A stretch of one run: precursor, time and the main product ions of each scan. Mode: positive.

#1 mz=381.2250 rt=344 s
381.226,100%
379.249,7%
379.200,6%
321.288,5%
132.067,5%
320.150,5%
221.016,5%
321.245,5%
157.096,5%
197.156,5%
263.130,5%
225.162,4%
151.096,4%
171.116,4%
215.128,4%
363.285,4%
379.138,4%
127.076,4%
107.080,4%
323.236,4%
341.195,4%
347.225,4%

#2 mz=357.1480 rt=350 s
296.292,100%
357.146,44%
297.301,24%
109.099,20%
309.206,18%
305.240,18%
355.113,18%
294.276,17%
207.119,16%
249.232,16%
254.255,16%
155.100,16%
333.208,16%
149.100,15%
282.277,15%
291.200,15%
296.330,15%
99.083,14%
308.170,14%
355.237,14%
333.182,13%
355.316,13%

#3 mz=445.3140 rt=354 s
445.313,100%
408.276,13%
135.076,11%
423.181,11%
383.096,10%
115.054,10%
275.133,9%
369.146,9%
443.766,9%
403.229,8%
426.143,8%
133.067,8%
341.335,8%
205.095,8%
188.124,7%
378.247,7%
428.099,7%
285.105,7%
168.092,7%
168.134,7%
263.127,7%
283.228,7%

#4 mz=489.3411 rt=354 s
489.339,100%
327.143,15%
266.199,13%
273.168,12%
165.090,12%
171.116,11%
366.183,11%
487.340,11%
190.063,11%
391.369,10%
435.182,10%
217.143,10%
235.174,10%
486.349,10%
123.114,9%
127.110,9%
159.114,9%
209.090,9%
380.213,9%
446.145,9%
469.216,9%
483.253,9%

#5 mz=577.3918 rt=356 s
577.387,100%
277.135,21%
261.183,20%
467.165,19%
559.274,17%
223.099,17%
459.223,17%
183.072,16%
309.181,15%
575.329,15%
575.357,15%
239.053,15%
259.114,15%
333.204,15%
389.220,14%
423.197,14%
241.148,14%
454.345,14%
560.409,14%
195.103,13%
261.118,13%
261.151,13%

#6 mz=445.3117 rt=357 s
445.309,100%
94.062,34%
252.110,31%
279.234,31%
95.086,29%
443.204,29%
256.898,28%
305.178,28%
125.077,27%
122.097,26%
401.109,26%
193.125,25%
405.191,25%
427.292,25%
143.110,23%
217.037,23%
329.193,23%
434.721,23%
176.012,22%
155.088,21%
375.251,21%
423.132,21%

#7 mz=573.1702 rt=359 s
573.169,100%
381.130,20%
235.058,19%
503.141,19%
177.115,17%
443.241,17%
219.134,17%
505.368,17%
570.482,17%
301.111,16%
307.175,16%
487.188,16%
162.072,15%
89.060,15%
193.128,15%
263.072,15%
287.150,15%
343.243,15%
371.158,15%
419.221,15%
225.111,13%
327.149,13%

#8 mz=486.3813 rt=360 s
486.382,100%
236.151,79%
253.110,35%
187.161,33%
191.154,33%
105.048,31%
237.157,31%
201.110,28%
339.086,26%
95.013,26%
230.979,26%
133.083,25%
378.247,25%
299.220,24%
357.136,24%
135.115,23%
454.362,23%
468.923,23%
97.105,22%
189.098,22%
461.167,22%
139.102,21%

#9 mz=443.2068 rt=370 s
443.207,100%
269.209,30%
363.315,26%
249.219,26%
179.144,24%
203.089,23%
240.030,23%
384.169,23%
383.178,23%
428.276,23%
144.931,22%
421.184,22%
441.290,22%
149.018,21%
441.236,21%
189.114,20%
319.214,20%
420.170,20%
318.172,19%
319.064,19%
324.128,19%
432.739,19%

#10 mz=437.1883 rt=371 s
437.189,100%
419.173,37%
383.153,33%
240.985,32%
361.886,26%
384.165,26%
286.040,23%
369.207,22%
375.250,22%
263.079,20%
375.216,19%
385.169,19%
419.136,19%
419.694,19%
365.239,18%
401.212,18%
126.023,17%
365.135,17%
177.131,16%
346.253,16%
203.160,16%
341.382,16%

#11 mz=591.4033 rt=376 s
591.409,100%
178.132,24%
306.240,22%
171.072,21%
149.091,21%
186.910,21%
225.165,21%
323.183,21%
149.135,20%
349.178,20%
175.115,19%
341.092,19%
177.163,18%
256.180,18%
195.062,17%
287.150,17%
373.194,17%
394.701,17%
135.041,16%
387.208,16%
501.151,16%
321.241,16%

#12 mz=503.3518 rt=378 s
503.357,100%
501.399,85%
236.150,72%
500.393,63%
408.191,24%
344.229,23%
475.280,23%
109.101,20%
153.091,20%
339.289,20%
401.260,20%
339.982,19%
483.383,19%
484.309,19%
208.164,17%
219.134,17%
381.088,17%
485.520,17%
501.313,17%
409.233,17%
484.392,17%
500.348,17%

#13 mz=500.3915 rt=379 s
500.392,100%
236.147,42%
403.221,39%
347.692,38%
497.355,35%
286.155,30%
493.839,30%
183.906,29%
256.161,28%
370.414,28%
482.383,28%
152.119,27%
209.093,25%
233.090,25%
167.105,24%
187.000,24%
271.236,24%
361.011,24%
236.116,23%
313.261,23%
372.160,22%
439.317,22%

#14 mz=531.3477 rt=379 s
529.315,100%
529.354,85%
293.144,64%
209.122,62%
329.223,62%
514.364,60%
528.398,58%
397.297,57%
415.279,57%
439.977,57%
372.214,55%
402.174,55%
111.082,53%
175.099,53%
257.076,53%
419.314,53%
393.223,51%
413.264,51%
317.203,49%
411.307,49%
262.104,47%
177.106,45%

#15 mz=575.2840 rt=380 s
575.281,100%
99.061,15%
347.046,10%
537.496,10%
253.151,9%
265.095,9%
243.128,9%
350.151,9%
438.187,8%
213.132,8%
319.221,8%
447.195,8%
435.236,7%
522.382,7%
535.508,7%
220.158,7%
382.134,7%
438.758,7%
455.332,7%
572.910,7%
351.214,7%
363.171,7%

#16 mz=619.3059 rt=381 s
619.307,100%
499.361,11%
453.327,8%
617.373,7%
287.943,7%
367.110,7%
601.897,7%
230.168,7%
250.229,7%
338.152,7%
417.245,7%
454.923,7%
500.374,7%
253.145,6%
539.340,6%
421.732,6%
239.091,6%
259.018,6%
269.176,6%
287.146,6%
169.041,6%
243.937,6%

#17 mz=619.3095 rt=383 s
619.309,100%
500.365,16%
499.365,15%
243.123,11%
195.140,8%
120.083,8%
287.187,8%
309.126,7%
518.897,7%
617.361,7%
239.082,7%
539.342,6%
383.669,6%
495.243,6%
187.156,6%
612.255,6%
431.290,6%
255.170,5%
617.420,5%
276.138,5%
329.959,5%
405.227,5%

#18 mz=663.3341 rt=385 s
663.336,100%
399.049,13%
543.388,12%
544.383,12%
509.306,11%
661.445,10%
144.076,10%
383.172,9%
484.738,9%
482.793,8%
544.305,8%
620.368,8%
87.023,8%
335.269,8%
193.161,8%
235.122,8%
241.148,8%
295.169,7%
297.194,7%
421.343,7%
607.420,7%
633.933,7%

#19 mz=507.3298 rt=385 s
149.096,100%
409.262,97%
185.156,86%
349.328,86%
421.212,86%
491.085,86%
205.169,83%
413.142,80%
162.986,77%
177.041,74%
189.128,71%
210.151,71%
239.120,71%
504.267,71%
505.332,71%
194.092,69%
459.816,69%
504.826,69%
444.365,66%
321.934,63%
147.108,60%
185.007,60%

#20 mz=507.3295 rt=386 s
507.327,100%
171.067,13%
452.758,9%
155.066,9%
241.219,9%
469.677,9%
489.339,9%
122.071,9%
297.067,9%
375.270,9%
504.374,8%
177.147,8%
407.097,8%
421.212,8%
187.114,7%
157.083,7%
161.133,7%
381.197,7%
505.313,7%
505.342,7%
149.117,6%
229.917,6%

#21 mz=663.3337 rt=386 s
663.334,100%
543.387,48%
337.273,13%
584.450,13%
499.386,13%
661.401,12%
439.321,12%
449.269,12%
587.053,11%
629.398,11%
355.143,10%
401.271,10%
309.132,10%
486.238,10%
137.134,10%
201.158,10%
453.335,10%
99.079,9%
252.132,9%
561.376,9%
561.602,9%
561.720,9%

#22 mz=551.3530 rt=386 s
551.353,100%
473.384,15%
223.140,14%
225.138,14%
147.116,12%
173.133,11%
312.256,11%
466.248,11%
157.106,11%
167.066,11%
211.096,11%
125.090,11%
218.103,10%
287.159,10%
338.232,10%
538.267,10%
541.483,10%
188.041,10%
199.096,10%
245.076,10%
545.852,10%
133.083,9%

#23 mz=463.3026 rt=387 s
463.303,100%
359.212,20%
232.941,20%
239.158,20%
313.045,19%
295.186,17%
429.285,17%
93.070,16%
403.181,16%
133.106,16%
117.088,15%
199.096,15%
205.083,15%
315.237,15%
355.703,15%
461.292,15%
160.130,15%
448.328,15%
377.197,14%
461.344,14%
166.053,14%
185.009,14%

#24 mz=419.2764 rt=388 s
419.280,100%
113.125,14%
156.072,12%
213.004,12%
289.090,11%
327.201,11%
384.712,11%
417.270,11%
312.222,10%
355.125,10%
401.179,10%
119.084,9%
333.179,9%
90.063,9%
381.325,9%
403.230,8%
203.038,8%
302.249,8%
342.115,8%
383.124,8%
385.157,8%
341.228,7%

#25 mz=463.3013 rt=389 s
463.303,100%
441.166,25%
457.322,22%
161.118,21%
177.166,18%
232.124,16%
350.312,16%
461.313,16%
87.042,16%
275.169,15%
89.058,15%
395.275,15%
361.197,14%
200.210,13%
385.251,13%
416.185,13%
436.238,13%
203.030,12%
379.119,12%
427.280,12%
454.320,12%
143.048,12%

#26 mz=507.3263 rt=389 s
507.328,100%
133.085,36%
481.250,24%
493.592,24%
87.044,21%
415.251,21%
421.266,21%
280.244,20%
338.237,20%
402.266,20%
471.216,20%
337.245,19%
89.057,18%
292.296,18%
421.348,18%
505.265,18%
401.252,18%
429.329,18%
491.351,18%
413.269,17%
501.347,17%
213.214,16%

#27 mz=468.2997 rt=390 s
468.303,100%
133.084,29%
457.811,21%
177.111,19%
89.060,19%
377.215,18%
465.801,15%
333.190,14%
466.290,14%
373.708,14%
99.129,13%
341.265,13%
462.170,13%
107.058,13%
181.003,12%
210.119,12%
436.171,12%
111.117,11%
221.130,11%
243.154,11%
257.194,11%
397.177,11%

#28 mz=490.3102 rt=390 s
490.311,100%
487.364,21%
133.089,16%
257.245,16%
334.238,16%
488.357,15%
170.201,14%
188.099,14%
333.190,14%
210.122,13%
221.137,13%
487.267,13%
469.013,12%
487.318,12%
173.082,12%
338.734,12%
214.224,12%
222.124,12%
97.099,11%
488.802,11%
395.231,11%
419.253,11%

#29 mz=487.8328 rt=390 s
89.060,100%
177.115,79%
479.316,71%
487.837,71%
461.171,68%
133.082,66%
85.065,47%
303.143,47%
137.134,45%
183.078,45%
289.168,45%
395.742,44%
395.229,43%
481.285,43%
316.214,42%
221.136,40%
438.245,40%
257.210,39%
332.126,39%
357.719,39%
486.306,39%
97.067,38%

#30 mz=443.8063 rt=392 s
425.188,100%
257.249,94%
133.120,92%
325.130,77%
334.180,77%
333.150,75%
351.162,75%
407.162,75%
421.229,75%
435.805,75%
99.113,73%
221.137,73%
89.059,71%
139.112,71%
283.161,71%
135.092,69%
265.163,67%
351.695,67%
401.093,65%
352.200,62%
133.085,60%
177.124,60%

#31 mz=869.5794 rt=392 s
869.580,100%
133.088,6%
175.097,4%
781.295,4%
145.123,4%
645.362,4%
671.380,4%
236.119,4%
525.186,4%
557.316,4%
577.822,4%
260.199,4%
597.284,4%
720.371,4%
836.563,4%
862.988,4%
129.062,3%
310.861,3%
581.336,3%
662.437,3%
845.277,3%
267.122,3%

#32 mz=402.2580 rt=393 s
402.258,100%
400.252,76%
399.756,67%
195.123,37%
400.315,37%
276.198,35%
391.270,32%
132.966,30%
393.211,30%
85.095,29%
267.174,29%
159.067,27%
387.161,27%
251.121,26%
391.203,26%
237.087,23%
303.278,23%
383.182,23%
383.330,23%
394.215,23%
386.197,21%
355.223,18%

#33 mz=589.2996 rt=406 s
589.303,100%
469.346,13%
153.128,11%
471.356,9%
470.309,8%
485.336,8%
586.486,8%
587.412,8%
333.256,8%
548.351,8%
319.154,8%
137.134,7%
351.099,7%
358.244,7%
221.075,7%
509.402,7%
121.103,6%
330.115,6%
265.105,6%
381.337,6%
404.815,6%
551.443,6%

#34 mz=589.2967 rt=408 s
589.297,100%
133.081,13%
586.345,12%
274.140,10%
458.387,10%
469.341,10%
174.081,10%
195.070,10%
473.315,10%
237.075,9%
509.415,9%
225.082,9%
185.096,9%
239.134,8%
525.313,8%
414.273,8%
289.141,8%
291.265,8%
319.185,8%
320.165,8%
351.304,8%
587.394,8%

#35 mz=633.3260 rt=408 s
633.326,100%
513.372,12%
553.432,10%
554.371,8%
449.346,5%
616.381,5%
217.151,4%
553.371,4%
631.424,4%
89.064,4%
447.364,4%
420.171,4%
128.147,4%
124.986,4%
469.354,4%
109.099,3%
176.091,3%
281.057,3%
461.278,3%
514.373,3%
551.268,3%
624.332,3%

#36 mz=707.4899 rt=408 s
707.488,100%
531.392,12%
525.266,9%
614.494,9%
184.076,8%
172.105,8%
528.284,8%
133.076,7%
562.269,7%
704.529,7%
533.179,6%
372.244,6%
493.374,6%
589.333,6%
453.200,6%
555.386,6%
705.430,6%
405.223,5%
705.385,5%
213.091,5%
371.261,5%
705.468,5%

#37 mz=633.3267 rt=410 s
633.324,100%
89.079,14%
631.416,13%
631.382,13%
265.111,12%
317.181,10%
358.748,10%
371.215,10%
554.434,10%
618.445,10%
472.314,10%
432.324,9%
514.392,9%
462.536,9%
514.360,9%
613.374,9%
301.018,8%
513.375,8%
585.373,8%
147.082,8%
586.402,8%
613.423,8%

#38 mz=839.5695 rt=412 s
839.570,100%
738.403,10%
552.602,9%
820.512,8%
821.504,8%
783.422,7%
836.633,7%
796.008,7%
134.091,7%
837.501,7%
215.108,7%
443.258,6%
525.281,6%
349.201,6%
479.317,6%
656.310,6%
191.011,6%
298.112,6%
456.032,6%
585.867,6%
691.434,6%
741.410,6%

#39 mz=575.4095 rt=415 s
575.413,100%
410.270,7%
447.288,7%
193.106,7%
392.930,6%
293.113,6%
328.680,6%
133.084,6%
258.198,6%
101.021,5%
149.135,5%
322.174,5%
521.745,5%
271.265,5%
277.281,5%
368.328,5%
469.820,5%
525.071,5%
328.052,5%
399.328,5%
572.868,5%
573.354,5%

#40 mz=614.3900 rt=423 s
614.388,100%
89.062,32%
329.182,29%
330.741,29%
177.107,27%
612.388,25%
178.113,24%
221.142,24%
117.084,23%
215.122,23%
219.060,23%
306.143,23%
459.112,23%
548.844,23%
287.156,22%
578.324,22%
603.907,22%
278.147,21%
501.418,21%
343.225,20%
474.307,20%
593.343,20%

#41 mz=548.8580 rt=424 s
548.854,100%
545.878,21%
177.113,15%
133.087,14%
537.364,14%
537.005,11%
334.199,11%
538.365,11%
546.380,11%
377.212,10%
285.282,10%
333.187,9%
89.061,8%
122.062,8%
537.865,8%
221.137,8%
349.194,8%
97.103,8%
306.156,8%
435.307,8%
525.297,8%
545.846,8%

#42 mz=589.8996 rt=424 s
263.150,100%
496.773,95%
133.085,82%
165.052,74%
333.197,74%
337.303,74%
455.254,74%
214.994,71%
403.269,71%
437.324,71%
564.826,71%
587.411,71%
230.815,68%
233.168,68%
543.798,68%
555.404,68%
587.351,68%
126.097,66%
565.816,66%
195.109,63%
247.151,63%
345.190,63%

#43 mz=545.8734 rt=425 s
133.086,100%
545.876,77%
89.059,56%
241.244,49%
177.109,44%
276.157,40%
117.090,38%
428.254,37%
221.136,36%
482.259,36%
535.218,34%
125.136,33%
144.081,33%
217.157,33%
328.250,33%
376.201,33%
435.793,33%
107.070,32%
177.190,32%
527.003,32%
352.252,31%
439.259,31%

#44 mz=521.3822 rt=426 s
133.086,100%
515.345,56%
177.113,38%
330.241,34%
515.842,31%
377.208,24%
285.274,21%
87.042,21%
347.313,20%
161.125,18%
91.073,18%
182.087,18%
347.172,18%
286.718,17%
155.181,17%
259.114,16%
196.131,16%
521.385,16%
89.066,15%
463.260,15%
510.295,15%
283.180,15%

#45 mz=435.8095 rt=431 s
285.280,100%
329.186,93%
404.850,75%
331.186,64%
265.163,62%
428.805,62%
89.059,61%
276.161,61%
434.268,61%
177.112,57%
427.301,57%
371.227,55%
97.101,54%
133.088,54%
159.074,54%
178.124,54%
99.121,52%
257.102,52%
232.121,50%
421.229,50%
127.148,48%
161.064,48%

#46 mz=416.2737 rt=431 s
416.277,100%
133.085,10%
307.172,9%
414.275,9%
177.113,8%
144.076,8%
198.234,8%
210.116,7%
166.092,7%
188.077,6%
232.124,6%
90.057,6%
405.291,6%
414.767,6%
307.670,5%
400.753,5%
134.094,5%
89.060,4%
91.073,4%
175.096,4%
305.150,4%
377.202,4%

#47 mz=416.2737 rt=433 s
416.274,100%
123.116,61%
83.039,45%
115.076,45%
339.277,45%
405.271,42%
413.733,42%
175.096,41%
413.779,41%
414.268,41%
121.102,38%
127.148,38%
326.790,34%
315.110,27%
366.423,24%
393.218,24%
414.438,23%
285.774,22%
412.111,18%
396.300,16%

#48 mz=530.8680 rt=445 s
89.059,100%
133.086,75%
525.282,67%
97.103,58%
320.183,52%
343.321,48%
405.188,48%
519.310,48%
127.146,45%
174.155,45%
359.258,45%
396.944,45%
421.223,43%
529.251,43%
429.279,42%
482.825,42%
178.114,41%
522.993,41%
166.966,39%
241.149,39%
417.234,39%
195.121,38%

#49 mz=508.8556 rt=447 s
508.854,100%
299.293,95%
177.116,86%
377.214,86%
500.839,76%
493.421,71%
144.079,66%
501.347,66%
239.151,64%
89.098,62%
427.420,62%
178.121,57%
315.223,57%
353.214,55%
500.334,55%
193.070,52%
276.148,52%
333.202,50%
386.217,48%
343.327,47%
113.129,45%
295.269,45%

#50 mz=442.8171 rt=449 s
437.237,100%
441.225,88%
329.187,82%
434.305,76%
141.165,74%
221.144,72%
89.061,64%
133.085,61%
377.225,61%
318.694,58%
435.236,53%
393.179,51%
205.109,50%
329.676,49%
95.086,47%
263.140,47%
188.099,46%
144.076,45%
434.811,45%
441.195,45%
421.957,43%
361.325,42%

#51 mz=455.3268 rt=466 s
115.113,100%
173.156,82%
117.091,76%
175.135,46%
174.158,36%
371.242,30%
251.186,23%
233.173,21%
299.265,20%
215.128,18%
330.244,18%
452.801,18%
233.144,17%
81.030,16%
99.039,16%
116.115,16%
231.199,16%
109.059,15%
373.217,15%
453.254,15%
250.213,14%
293.229,14%

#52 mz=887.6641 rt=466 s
173.154,100%
115.112,33%
231.196,30%
289.239,26%
174.157,25%
887.670,23%
117.090,20%
101.095,14%
425.324,13%
250.213,12%
405.323,12%
173.122,11%
191.169,11%
249.209,10%
189.131,9%
307.245,9%
581.434,9%
232.196,8%
549.880,8%
291.220,7%
116.117,7%
141.096,7%

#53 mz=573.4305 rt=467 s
573.432,100%
97.101,22%
117.963,22%
530.487,18%
527.999,17%
153.044,15%
560.513,14%
455.368,13%
524.701,13%
174.122,12%
453.144,12%
570.405,12%
189.950,11%
314.770,11%
453.373,11%
570.548,11%
453.343,9%
568.718,8%
95.011,8%
494.839,8%
534.761,7%
541.015,7%

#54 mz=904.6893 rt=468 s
904.693,100%
173.153,91%
115.112,40%
159.175,22%
809.086,21%
289.247,20%
366.298,20%
405.007,19%
290.239,19%
463.363,18%
175.136,17%
233.174,17%
876.725,16%
901.600,16%
177.147,15%
838.447,15%
536.265,15%
117.095,14%
234.174,14%
159.139,14%
349.261,14%
581.432,14%

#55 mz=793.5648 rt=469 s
793.565,100%
791.447,8%
165.088,6%
387.157,5%
274.087,5%
635.439,5%
109.064,5%
621.500,5%
656.693,5%
791.531,5%
383.256,5%
464.723,5%
158.999,5%
146.067,4%
641.316,4%
673.487,4%
521.413,4%
623.562,4%
273.224,4%
550.988,4%
789.544,4%
185.007,4%

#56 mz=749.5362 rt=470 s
749.539,100%
629.454,4%
177.113,3%
747.534,3%
746.577,3%
190.989,3%
675.416,3%
381.239,2%
631.379,2%
222.142,2%
425.302,2%
585.275,2%
739.449,2%
744.901,2%
243.287,2%
275.163,2%
745.961,2%
747.592,2%
183.105,2%
415.247,2%
459.274,2%
281.048,2%

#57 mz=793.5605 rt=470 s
793.567,100%
791.555,9%
173.154,8%
175.128,8%
135.101,7%
170.196,6%
490.716,6%
273.062,6%
177.105,6%
445.294,6%
674.459,6%
646.455,5%
441.324,5%
791.341,5%
749.436,5%
778.636,5%
792.042,5%
698.407,5%
611.275,4%
673.507,4%
689.499,4%
791.767,4%

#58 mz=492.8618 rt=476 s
81.031,100%
115.112,99%
173.155,84%
249.210,79%
485.353,74%
244.174,63%
194.212,58%
371.244,55%
117.088,49%
447.285,47%
175.129,45%
231.197,44%
325.086,44%
427.302,44%
429.292,42%
115.078,41%
307.258,41%
291.212,40%
484.186,40%
430.281,38%
484.339,38%
270.320,37%

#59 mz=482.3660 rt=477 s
173.154,100%
115.112,97%
117.090,88%
233.176,77%
175.133,50%
81.032,47%
289.240,30%
231.196,28%
291.217,28%
116.116,23%
311.216,23%
207.019,22%
173.118,22%
429.289,22%
191.161,20%
118.093,19%
108.084,18%
463.389,16%
185.128,15%
173.204,15%
214.161,15%
307.246,15%

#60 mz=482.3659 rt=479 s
117.091,100%
173.154,83%
115.112,83%
175.133,66%
233.175,33%
174.157,29%
81.031,24%
367.271,19%
99.079,14%
425.320,13%
116.116,13%
291.214,13%
251.188,13%
307.252,11%
463.401,11%
77.059,11%
175.104,11%
307.223,11%
480.443,11%
118.101,10%
157.122,10%
231.198,10%

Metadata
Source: Homo sapiens
Mass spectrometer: maXis
Material: skin swab, lower back
Method: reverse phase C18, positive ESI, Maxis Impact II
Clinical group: healthy
Time: Week 8
Dataset: Lululemon clothes study
